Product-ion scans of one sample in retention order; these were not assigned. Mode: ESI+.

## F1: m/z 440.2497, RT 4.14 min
<pre>
129.1048:29.79%
130.0509:35.52%
147.0765:37.38%
185.1637:48.27%
191.0822:28.54%
197.1257:31.84%
230.1140:100.00%
244.1281:63.87%
244.1659:28.34%
342.1395:27.71%
</pre>

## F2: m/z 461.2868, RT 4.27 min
<pre>
110.0719:28.81%
157.0974:29.83%
169.1332:29.49%
197.1266:24.58%
223.1552:30.47%
229.1534:95.02%
263.1378:100.00%
264.1422:19.30%
360.1906:51.61%
361.1942:24.96%
</pre>

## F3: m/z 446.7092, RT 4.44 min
<pre>
120.0818:20.69%
167.0810:100.00%
189.1233:18.91%
217.1330:63.87%
225.1233:21.67%
244.1651:29.49%
268.1631:21.40%
286.1733:17.93%
322.1742:29.20%
352.1853:50.39%
</pre>

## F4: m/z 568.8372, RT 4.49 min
<pre>
129.1039:11.35%
198.1221:12.30%
213.0862:20.50%
226.1182:46.09%
230.1126:100.00%
231.1154:10.91%
243.1350:8.82%
339.2024:21.50%
468.2457:34.20%
469.2450:13.59%
</pre>

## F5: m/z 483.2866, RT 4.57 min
<pre>
126.0549:11.06%
183.1493:34.08%
195.1134:11.68%
211.1434:36.33%
215.1389:100.00%
216.1423:14.14%
308.1959:22.94%
312.1907:10.72%
391.2307:12.05%
409.2425:15.66%
</pre>

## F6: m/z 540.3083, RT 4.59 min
<pre>
141.1023:11.41%
155.1182:20.48%
183.1126:13.61%
183.1489:14.39%
200.1392:69.97%
211.1440:16.08%
215.1388:100.00%
308.1960:16.44%
409.2437:12.94%
537.3013:11.35%
</pre>

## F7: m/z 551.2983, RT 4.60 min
<pre>
141.1021:9.66%
155.1179:20.69%
183.1122:18.46%
200.1392:72.22%
215.1384:20.13%
228.1331:10.28%
229.1543:91.89%
326.2061:100.00%
327.2084:13.48%
437.7352:11.74%
</pre>

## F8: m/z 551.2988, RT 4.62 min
<pre>
155.1179:19.97%
183.1133:14.20%
183.1488:10.05%
200.1393:64.84%
215.1384:17.43%
228.1332:13.83%
229.1538:94.73%
326.2069:100.00%
327.2088:14.49%
437.7328:11.41%
</pre>

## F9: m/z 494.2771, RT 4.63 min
<pre>
86.0977:28.81%
126.0546:28.54%
136.0771:93.70%
183.1488:86.91%
215.1400:60.84%
229.1535:100.00%
230.1593:36.60%
235.1435:29.83%
389.2065:24.61%
437.7331:36.50%
</pre>

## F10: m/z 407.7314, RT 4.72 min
<pre>
114.0918:71.58%
130.0500:50.00%
147.0766:65.72%
169.1333:54.98%
216.1224:54.05%
227.1017:51.17%
227.1751:81.64%
234.1332:40.97%
244.1284:100.00%
255.1697:70.61%
</pre>

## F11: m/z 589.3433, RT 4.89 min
<pre>
86.0975:8.32%
114.0908:13.62%
169.1328:7.93%
212.1249:12.15%
215.1384:100.00%
216.1381:12.78%
227.1726:15.87%
229.1544:21.66%
234.1329:18.85%
311.1942:10.39%
</pre>

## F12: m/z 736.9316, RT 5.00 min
<pre>
116.0707:11.09%
200.1387:14.56%
211.1446:5.70%
213.1224:100.00%
214.1251:12.41%
233.1266:4.98%
312.1892:5.56%
326.2082:4.89%
537.3026:4.82%
638.3436:11.93%
</pre>

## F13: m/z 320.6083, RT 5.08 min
<pre>
109.0756:20.41%
149.1130:16.69%
151.1213:25.29%
172.0260:23.88%
178.1333:100.00%
189.1065:29.79%
191.1242:16.82%
249.0789:16.82%
274.1011:35.69%
291.2149:28.37%
</pre>

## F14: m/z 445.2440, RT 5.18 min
<pre>
127.0869:13.29%
136.0759:100.00%
155.0810:43.07%
217.1325:48.58%
229.1544:61.18%
235.1440:23.63%
245.1278:28.39%
286.1756:16.96%
383.2265:16.97%
399.2017:13.00%
</pre>

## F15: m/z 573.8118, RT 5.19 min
<pre>
171.1489:100.00%
172.1514:24.39%
199.1434:48.54%
217.1325:44.65%
227.1022:24.23%
245.1277:30.20%
426.2160:48.83%
474.7426:97.12%
475.2430:67.82%
475.7431:26.86%
</pre>

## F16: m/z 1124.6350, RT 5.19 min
<pre>
342.1791:17.42%
455.2637:13.99%
583.3224:48.51%
584.3245:18.59%
653.3975:14.73%
781.4600:55.62%
782.4622:27.54%
926.4979:100.00%
927.5006:55.18%
1124.6327:66.36%
</pre>

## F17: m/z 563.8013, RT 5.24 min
<pre>
155.0813:37.96%
162.0910:44.26%
183.1488:21.26%
213.0858:20.23%
217.1331:30.42%
230.1133:100.00%
245.1267:30.49%
261.1589:60.21%
289.1541:34.40%
337.2226:33.64%
</pre>

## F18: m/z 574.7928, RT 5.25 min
<pre>
98.0957:20.61%
162.0911:100.00%
163.0948:19.01%
183.1496:29.22%
215.1380:34.86%
217.1337:21.46%
230.1119:30.00%
261.1590:77.69%
289.1546:28.17%
474.7487:18.88%
</pre>

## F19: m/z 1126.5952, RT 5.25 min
<pre>
289.1530:37.35%
337.2194:30.08%
365.2158:37.16%
583.3212:25.54%
594.3228:100.00%
595.3251:36.77%
781.4587:25.29%
926.4984:55.13%
927.4953:27.83%
1124.6318:24.33%
</pre>

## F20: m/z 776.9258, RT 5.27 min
<pre>
197.1280:31.08%
217.1346:13.60%
230.1137:24.80%
245.1133:100.00%
246.1154:15.45%
296.1949:15.55%
395.2593:14.89%
583.3231:30.47%
707.4075:18.74%
725.4189:12.04%
</pre>

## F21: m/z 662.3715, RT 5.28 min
<pre>
197.1276:11.80%
199.1081:11.38%
245.1127:100.00%
246.1151:11.41%
298.1757:19.70%
342.1794:14.98%
397.2426:22.47%
455.2636:19.02%
496.3098:22.44%
583.3226:18.58%
</pre>

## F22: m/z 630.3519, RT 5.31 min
<pre>
181.1335:11.54%
183.1520:12.93%
199.1427:11.35%
209.1283:25.44%
229.1543:100.00%
230.1571:17.10%
243.1695:32.67%
253.1541:63.77%
271.1631:36.01%
360.1909:14.65%
</pre>

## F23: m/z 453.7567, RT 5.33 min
<pre>
98.1010:34.38%
138.1281:74.41%
155.0802:33.13%
183.1492:37.35%
188.1407:37.21%
213.0854:25.76%
215.1384:22.29%
230.1119:58.89%
285.1948:100.00%
313.1911:54.49%
</pre>

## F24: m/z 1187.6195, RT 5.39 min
<pre>
245.1155:18.52%
297.1804:15.58%
342.1789:16.58%
373.1703:15.97%
455.2643:31.93%
583.3229:72.85%
584.3293:23.54%
827.4258:100.00%
828.4315:62.55%
907.4921:25.15%
</pre>

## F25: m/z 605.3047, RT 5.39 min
<pre>
198.1113:76.46%
213.1582:82.23%
217.1322:49.76%
234.1342:51.46%
241.1528:41.82%
247.1278:50.73%
326.2054:43.75%
337.2226:47.36%
425.2086:58.64%
425.7166:100.00%
</pre>

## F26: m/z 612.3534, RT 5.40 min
<pre>
120.0840:36.99%
171.1490:90.04%
197.1278:35.30%
199.1068:34.96%
199.1447:90.38%
227.1047:58.11%
245.1266:59.13%
342.1790:69.78%
344.1795:100.00%
583.3243:55.08%
</pre>

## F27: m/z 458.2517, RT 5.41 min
<pre>
162.0913:100.00%
163.0956:25.20%
183.1479:27.93%
217.1329:73.97%
229.1550:43.33%
245.1302:29.54%
261.1591:64.70%
262.1589:32.10%
289.1547:26.00%
290.1628:23.60%
</pre>

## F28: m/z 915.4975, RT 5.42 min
<pre>
229.1523:74.32%
245.1265:32.54%
261.1586:31.05%
286.1748:30.13%
289.1534:41.21%
326.2019:29.96%
383.2271:100.00%
384.2294:56.01%
386.2076:47.51%
628.3613:36.23%
</pre>

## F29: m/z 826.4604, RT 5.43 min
<pre>
169.1325:20.69%
199.1093:32.01%
227.1007:50.98%
230.1133:33.23%
331.1590:32.59%
344.1815:100.00%
345.1852:27.37%
583.3232:63.67%
584.3261:19.80%
725.4178:31.32%
</pre>

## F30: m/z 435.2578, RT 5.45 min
<pre>
110.0718:17.10%
132.0807:13.90%
146.0992:14.64%
159.0982:12.18%
165.1382:30.49%
193.1336:23.99%
215.1389:21.77%
221.1282:100.00%
222.1291:23.74%
338.2024:12.30%
</pre>

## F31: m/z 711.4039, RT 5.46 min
<pre>
199.1076:48.12%
227.1005:57.03%
229.1187:23.32%
298.1731:33.57%
342.1805:20.76%
344.1795:100.00%
397.2423:26.27%
455.2644:23.89%
496.3097:26.37%
583.3193:26.73%
</pre>

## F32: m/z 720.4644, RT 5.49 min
<pre>
140.1423:14.94%
147.0767:12.07%
169.1333:14.26%
244.1286:100.00%
245.1313:12.31%
253.2263:39.58%
281.2203:57.86%
378.2730:21.17%
440.2505:16.22%
477.3401:13.28%
</pre>

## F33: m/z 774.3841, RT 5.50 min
<pre>
172.1172:12.41%
226.1179:11.68%
245.1157:9.22%
319.1825:13.35%
331.1607:19.12%
344.1807:9.28%
347.1762:19.40%
348.1897:11.01%
428.2112:100.00%
429.2158:22.52%
</pre>

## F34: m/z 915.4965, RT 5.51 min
<pre>
217.1324:12.30%
229.1534:32.20%
261.1596:22.56%
289.1541:28.61%
383.2279:100.00%
384.2308:32.15%
386.2078:13.06%
533.2715:11.68%
627.3495:28.20%
628.3505:11.95%
</pre>

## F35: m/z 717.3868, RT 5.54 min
<pre>
169.1345:43.38%
244.1287:20.35%
245.1133:100.00%
310.1388:24.63%
342.1790:21.20%
381.2128:36.04%
409.2059:55.52%
455.2651:31.27%
508.2737:38.70%
583.3218:29.83%
</pre>

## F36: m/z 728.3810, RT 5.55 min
<pre>
169.1319:57.76%
197.1275:31.52%
211.1778:30.27%
229.1514:30.64%
244.1299:34.16%
245.1133:100.00%
310.1332:49.12%
381.2142:55.13%
409.2050:75.54%
583.3245:30.64%
</pre>

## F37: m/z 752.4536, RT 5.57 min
<pre>
154.1595:10.47%
229.1556:10.22%
230.1131:41.24%
283.2002:25.24%
311.1947:100.00%
312.1974:23.19%
360.1895:15.92%
424.2787:71.48%
425.2812:27.54%
523.3463:30.00%
</pre>

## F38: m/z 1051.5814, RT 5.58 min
<pre>
225.1597:16.49%
245.1134:24.26%
342.1787:15.94%
455.2631:30.96%
583.3226:82.91%
584.3258:30.88%
807.4757:28.61%
827.4272:100.00%
828.4291:36.60%
1051.5791:31.59%
</pre>

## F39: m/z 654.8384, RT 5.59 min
<pre>
213.1593:100.00%
214.1641:35.55%
216.1228:54.74%
217.1301:38.16%
227.1018:45.51%
241.1552:50.00%
342.1785:55.62%
344.1810:53.52%
474.7450:79.54%
475.2423:44.26%
</pre>

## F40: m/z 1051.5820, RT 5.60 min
<pre>
225.1579:18.49%
245.1121:28.81%
342.1827:18.40%
455.2650:27.25%
583.3229:76.86%
584.3255:22.11%
807.4737:26.78%
827.4302:100.00%
828.4296:50.88%
1051.5735:27.05%
</pre>

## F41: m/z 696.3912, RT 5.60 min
<pre>
120.0823:54.88%
183.1488:37.43%
200.1391:81.93%
229.1560:28.32%
245.1140:100.00%
342.1806:38.82%
360.1942:34.52%
409.2448:31.35%
583.3229:48.68%
584.3309:34.64%
</pre>

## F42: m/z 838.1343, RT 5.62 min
<pre>
245.1126:100.00%
340.1621:14.48%
344.1809:12.12%
453.2425:13.56%
455.2648:17.98%
472.2872:13.32%
583.3239:23.36%
584.3265:19.06%
821.4140:17.50%
827.4342:16.59%
</pre>

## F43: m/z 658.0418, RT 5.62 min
<pre>
101.0735:19.25%
183.1478:23.79%
211.1459:19.17%
217.1331:20.32%
245.1134:100.00%
246.1172:17.65%
342.1797:25.32%
455.2635:27.71%
583.3214:34.67%
584.3265:18.81%
</pre>

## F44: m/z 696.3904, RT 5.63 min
<pre>
138.1280:81.72%
188.1433:16.65%
200.1389:11.18%
229.1548:33.14%
245.1132:28.60%
285.1955:100.00%
286.1970:27.45%
313.1890:43.28%
383.2257:34.95%
598.3614:12.99%
</pre>

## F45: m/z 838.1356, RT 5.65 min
<pre>
226.1176:19.46%
245.1119:100.00%
246.1205:16.53%
453.2426:12.85%
455.2652:12.99%
583.3196:20.85%
584.3203:14.79%
653.3555:19.85%
821.4142:39.31%
822.4240:18.25%
</pre>

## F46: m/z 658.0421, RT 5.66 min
<pre>
169.1333:18.97%
183.1469:25.73%
211.1441:24.01%
217.1288:15.33%
229.1515:25.29%
244.1291:25.73%
245.1135:100.00%
409.2468:15.97%
427.2728:17.15%
583.3197:18.43%
</pre>

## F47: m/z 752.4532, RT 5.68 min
<pre>
154.1603:17.13%
230.1132:47.66%
283.1993:24.57%
311.1949:97.17%
312.1992:24.57%
329.1766:14.36%
424.2788:100.00%
425.2808:26.29%
523.3461:37.74%
524.3558:19.25%
</pre>

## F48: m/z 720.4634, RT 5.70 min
<pre>
140.1428:30.64%
169.1326:17.27%
229.1548:19.49%
244.1279:100.00%
245.1281:30.08%
253.2241:82.32%
281.2213:79.10%
326.2049:34.67%
378.2773:18.25%
440.2467:21.31%
</pre>

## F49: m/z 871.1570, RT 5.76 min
<pre>
199.1098:30.62%
227.1032:58.35%
229.1187:30.69%
230.1171:23.24%
342.1816:25.61%
344.1800:100.00%
527.2806:51.95%
583.3214:64.65%
584.3267:23.57%
653.3545:38.87%
</pre>

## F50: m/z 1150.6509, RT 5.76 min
<pre>
342.1809:17.75%
455.2641:33.37%
472.2373:16.96%
583.3214:100.00%
584.3242:34.23%
807.4747:38.84%
808.4748:19.91%
926.4962:84.52%
927.5007:41.85%
1150.6489:24.55%
</pre>

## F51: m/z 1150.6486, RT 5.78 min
<pre>
225.1591:19.24%
344.1789:18.46%
455.2621:28.88%
583.3212:100.00%
584.3265:30.98%
807.4756:31.54%
808.4800:24.52%
926.4960:67.38%
927.4998:43.85%
1150.6475:26.05%
</pre>

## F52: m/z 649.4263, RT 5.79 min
<pre>
138.1268:81.79%
140.1417:34.72%
183.1494:27.76%
215.1350:30.37%
237.1942:100.00%
265.1884:42.72%
301.1917:24.95%
378.2709:21.91%
435.3002:22.34%
649.4252:72.22%
</pre>

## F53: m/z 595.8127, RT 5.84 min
<pre>
140.1430:97.80%
204.1381:61.18%
205.1396:21.04%
230.1119:51.03%
231.1176:16.63%
303.2052:100.00%
304.2104:16.88%
331.2029:45.19%
337.2244:14.28%
575.3219:14.55%
</pre>

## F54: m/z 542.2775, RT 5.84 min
<pre>
136.0759:42.21%
138.1282:48.63%
155.0804:51.22%
183.1478:100.00%
213.0862:37.40%
229.1550:36.77%
245.1273:36.77%
252.1362:37.72%
284.1595:46.88%
337.2209:39.97%
</pre>

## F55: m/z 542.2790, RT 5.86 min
<pre>
136.0760:57.86%
138.1275:100.00%
155.0823:23.73%
167.0806:29.69%
183.1478:57.32%
187.1102:24.46%
188.1441:29.88%
213.0852:43.14%
285.1945:67.24%
475.2117:25.00%
</pre>

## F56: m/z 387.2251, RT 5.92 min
<pre>
154.1613:11.52%
157.0753:43.09%
158.0826:42.33%
171.0925:23.03%
185.1075:19.38%
227.1546:26.29%
246.1476:19.48%
271.1451:33.11%
272.1474:28.32%
387.2263:100.00%
</pre>

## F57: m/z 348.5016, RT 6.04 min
<pre>
85.0156:5.46%
110.0620:5.84%
149.0399:5.92%
220.8683:5.23%
232.1113:100.00%
233.1147:40.11%
234.1189:11.76%
258.1265:8.22%
270.8864:5.92%
346.1780:76.03%
</pre>

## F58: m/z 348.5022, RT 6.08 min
<pre>
80.0534:14.28%
121.9847:13.93%
145.1006:15.19%
203.1429:23.33%
219.1737:100.00%
220.1841:16.27%
231.0876:15.01%
232.1101:18.44%
233.1153:21.34%
346.1793:46.48%
</pre>

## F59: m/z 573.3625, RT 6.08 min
<pre>
121.0648:23.01%
131.0729:12.59%
154.1635:17.71%
183.9748:12.74%
204.1376:64.75%
205.1426:25.00%
229.1542:52.29%
317.2215:100.00%
318.2225:27.66%
345.2148:18.04%
</pre>

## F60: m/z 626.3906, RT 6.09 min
<pre>
239.2124:10.40%
263.1385:12.90%
360.1888:30.74%
393.9763:7.01%
456.9856:7.06%
477.9861:6.95%
541.0002:15.28%
542.0089:7.91%
623.0320:100.00%
624.0328:29.39%
</pre>

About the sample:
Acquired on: maxis
Preparation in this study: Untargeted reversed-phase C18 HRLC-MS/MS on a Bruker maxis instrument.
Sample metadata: run type: medium control; medium: RPMI
Study: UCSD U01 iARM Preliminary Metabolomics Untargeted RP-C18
